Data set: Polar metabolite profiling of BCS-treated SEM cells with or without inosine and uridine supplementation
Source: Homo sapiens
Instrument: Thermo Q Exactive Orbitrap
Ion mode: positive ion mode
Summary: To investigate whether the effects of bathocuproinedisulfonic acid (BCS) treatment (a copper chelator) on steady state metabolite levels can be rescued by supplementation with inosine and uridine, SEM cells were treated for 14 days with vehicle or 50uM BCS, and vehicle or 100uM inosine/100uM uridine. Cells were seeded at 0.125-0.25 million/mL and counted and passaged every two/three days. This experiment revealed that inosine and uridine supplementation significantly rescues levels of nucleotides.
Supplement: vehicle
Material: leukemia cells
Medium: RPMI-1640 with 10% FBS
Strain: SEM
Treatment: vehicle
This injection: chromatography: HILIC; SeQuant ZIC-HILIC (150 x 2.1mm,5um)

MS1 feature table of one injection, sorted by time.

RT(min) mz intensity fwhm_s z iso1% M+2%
7.52 363.032 2.4e5 28 - - -
7.52 128.143 2.1e5 41 - - -
7.52 440.060 1.9e5 10 - - -
7.52 136.039 1.4e5 7 - - -
7.52 83.085 1.2e5 13 - - -
7.54 229.199 4.4e5 111 - - -
7.54 336.325 4.4e5 106 - - -
7.54 662.060 4.4e5 14 - - -
7.54 667.133 3.0e5 17 - - -
7.54 214.071 1.9e5 56 - - -
7.54 95.060 1.9e5 15 - - -
7.54 123.080 1.6e5 75 - - -
7.56 258.002 7.8e5 11 - - -
7.56 293.084 7.6e5 33 - - -
7.56 203.055 6.8e5 21 - - -
7.56 258.128 6.8e5 14 - - -
7.56 361.087 4.8e5 13 - - -
7.56 279.071 4.7e5 14 - - -
7.56 292.102 3.9e5 25 - - -
7.56 226.092 3.6e5 13 - - -
7.56 253.091 3.4e5 16 - - -
7.56 258.083 3.4e5 15 - - -
7.56 333.569 3.1e5 7 - - -
7.56 245.194 3.0e5 43 - - -
7.56 155.034 2.9e5 16 - - -
7.56 317.047 2.4e5 40 - - -
7.56 150.027 2.2e5 37 - - -
7.56 398.129 2.2e5 20 - - -
7.56 169.049 2.1e5 7 - - -
7.56 189.985 1.9e5 25 - - -
7.56 420.318 1.8e5 46 - - -
7.56 271.043 1.7e5 21 - - -
7.56 195.061 1.6e5 71 - - -
7.58 495.062 6.7e5 15 - - -
7.58 432.143 6.4e5 14 - - -
7.58 143.034 6.1e5 16 - - -
7.58 276.195 5.7e5 102 - - -
7.58 231.047 5.3e5 22 - - -
7.58 312.092 4.9e5 15 - - -
7.58 660.063 4.7e5 14 - - -
7.58 208.082 3.3e5 23 - - -
7.58 433.095 3.1e5 25 - - -
7.58 286.113 2.9e5 18 - - -
7.58 482.405 2.5e5 45 - - -
7.58 172.133 2.4e5 88 - - -
7.58 185.044 2.2e5 18 - - -
7.58 524.161 1.9e5 7 - - -
7.58 200.165 1.8e5 94 - - -
7.58 718.022 1.3e5 11 - - -
7.60 84.044 8.2e5 13 - - -
7.60 215.066 8.0e5 14 - - -
7.60 658.066 5.7e5 11 - - -
7.60 236.076 5.6e5 14 - - -
7.60 552.059 5.6e5 10 1 57 -
7.60 181.037 4.7e5 15 - - -
7.60 191.055 4.3e5 8 - - -
7.60 270.148 3.3e5 21 - - -
7.60 656.068 3.1e5 15 - - -
7.60 162.040 3.1e5 21 - - -
7.60 124.073 3.1e5 20 - - -
7.60 603.065 2.9e5 9 - - -
7.60 505.048 2.8e5 17 - - -
7.60 90.091 2.5e5 33 - - -
7.60 556.053 2.4e5 10 - - -
7.60 211.169 2.3e5 10 - - -
7.60 139.039 2.3e5 16 - - -
7.60 123.044 2.2e5 14 - - -
7.60 204.050 2.0e5 13 - - -
7.60 207.061 1.8e5 14 - - -
7.60 238.091 1.8e5 17 - - -
7.60 774.597 1.7e5 23 - - -
7.62 202.035 8.1e5 18 - - -
7.62 257.077 7.7e5 8 - - -
7.62 201.087 7.0e5 8 - - -
7.62 112.087 5.9e5 7 - - -
7.62 275.087 5.9e5 3 - - -
7.62 239.139 5.6e5 26 - - -
7.62 415.008 5.5e5 13 - - -
7.62 173.092 5.4e5 5 - - -
7.62 128.034 5.3e5 14 - - -
7.62 294.081 4.1e5 15 - - -
7.62 142.050 3.9e5 21 - - -
7.62 156.077 3.9e5 17 - - -
7.62 260.076 3.7e5 17 - - -
7.62 416.139 3.6e5 13 - - -
7.62 132.082 3.5e5 9 - - -
7.62 114.066 3.2e5 10 - - -
7.62 217.071 3.1e5 15 - - -
7.62 180.087 3.0e5 24 - - -
7.62 194.066 3.0e5 11 - - -
7.62 190.071 2.9e5 20 - - -
7.62 79.007 2.8e5 7 - - -
7.62 79.450 2.8e5 10 - - -
7.62 198.149 2.7e5 18 - - -
7.62 311.108 2.6e5 15 - - -
7.62 206.066 2.6e5 14 - - -
7.62 167.034 2.4e5 25 - - -
7.62 251.095 2.2e5 21 - - -
7.62 102.091 2.1e5 54 - - -
7.62 127.039 2.0e5 17 - - -
7.62 364.123 1.8e5 14 - - -
7.62 233.113 1.8e5 32 - - -
7.62 78.785 1.6e5 9 - - -
7.62 228.050 1.6e5 5 - - -
7.64 144.029 7.7e5 21 - - -
7.64 199.060 6.9e5 14 - - -
7.64 197.044 5.7e5 16 - - -
7.64 268.102 5.2e5 24 - - -
7.64 375.091 5.1e5 16 - - -
7.64 276.071 5.0e5 18 - - -
7.64 218.066 4.0e5 13 - - -
7.64 233.027 3.9e5 6 - - -
7.64 607.059 3.9e5 13 - - -
7.64 95.013 3.4e5 10 - - -
7.64 306.099 2.6e5 16 - - -
7.64 452.044 2.4e5 13 - - -
7.64 183.029 2.2e5 17 - - -
7.64 309.129 2.1e5 16 - - -
7.64 162.076 1.9e5 28 - - -
7.64 265.080 1.9e5 24 - - -
7.64 808.583 1.9e5 9 - - -
7.64 201.039 1.8e5 13 - - -
7.64 293.010 1.7e5 13 - - -
7.64 79.672 1.7e5 13 - - -
7.64 209.044 1.7e5 6 - - -
7.64 158.096 1.6e5 7 - - -
7.66 503.050 8.1e5 15 - - -
7.66 141.018 7.9e5 10 - - -
7.66 395.047 7.8e5 14 - - -
7.66 251.124 7.0e5 18 - - -
7.66 184.082 6.4e5 8 - - -
7.66 389.056 5.8e5 15 - - -
7.66 111.008 5.6e5 13 - - -
7.66 173.044 5.6e5 14 - - -
7.66 721.054 5.5e5 15 - - -
7.66 415.084 5.2e5 15 - - -
7.66 358.071 4.9e5 20 - - -
7.66 233.065 4.6e5 18 - - -
7.66 196.064 4.4e5 14 - - -
7.66 113.023 4.3e5 13 - - -
7.66 554.056 4.3e5 13 - - -
7.66 219.047 4.2e5 8 - - -
7.66 85.028 3.9e5 10 - - -
7.66 428.139 3.7e5 14 - - -
7.66 605.062 3.6e5 15 - - -
7.66 181.050 3.6e5 10 - - -
7.66 289.040 3.5e5 11 - - -
7.66 79.229 3.5e5 14 - - -
7.66 97.028 3.4e5 14 - - -
7.66 227.183 3.4e5 101 - - -
7.66 221.065 3.4e5 18 - - -
7.66 215.055 3.3e5 16 - - -
7.66 550.062 2.9e5 7 - - -
7.66 131.034 2.8e5 8 - - -
7.66 219.057 2.6e5 23 - - -
7.66 664.056 2.5e5 9 - - -
7.66 233.046 2.3e5 21 - - -
7.66 609.057 2.3e5 13 - - -
7.66 298.113 2.2e5 18 - - -
7.66 324.092 2.1e5 13 - - -
7.66 264.071 2.0e5 22 - - -
7.66 415.028 2.0e5 18 - - -
7.66 169.086 1.9e5 13 - - -
7.66 366.139 1.7e5 15 - - -
7.66 283.078 1.7e5 94 - - -
7.66 172.024 1.4e5 10 - - -
7.68 323.094 8.2e5 16 - - -
7.68 243.050 7.7e5 14 - - -
7.68 167.045 4.6e5 11 - - -
7.68 371.041 4.6e5 22 - - -
7.68 542.068 4.1e5 23 - - -
7.68 344.041 3.9e5 14 - - -
7.68 204.044 3.8e5 25 - - -
7.68 170.117 3.6e5 18 - - -
7.68 710.069 3.4e5 15 - - -
7.68 157.013 3.4e5 15 - - -
7.68 368.099 2.6e5 13 - - -
7.68 123.100 2.6e5 68 - - -
7.68 454.119 2.6e5 13 - - -
7.68 119.085 2.3e5 118 - - -
7.68 230.046 2.2e5 18 - - -
7.68 221.003 2.2e5 18 - - -
7.68 71.073 2.1e5 8 - - -
7.68 431.147 2.0e5 10 - - -
7.68 438.378 1.7e5 34 - - -
7.70 191.066 7.0e5 25 - - -
7.70 115.039 6.9e5 20 - - -
7.70 712.066 5.7e5 16 - - -
7.70 301.052 5.6e5 20 - - -
7.70 386.129 4.3e5 14 - - -
7.70 414.123 4.3e5 20 - - -
7.70 164.092 4.1e5 18 - - -
7.70 335.037 3.5e5 13 - - -
7.70 178.123 3.0e5 28 - - -
7.70 219.995 2.3e5 15 - - -
7.70 282.081 2.0e5 15 - - -
7.70 251.076 1.9e5 20 - - -
7.70 352.123 1.5e5 10 - - -
7.72 248.035 8.0e5 15 - - -
7.72 72.081 7.9e5 13 - - -
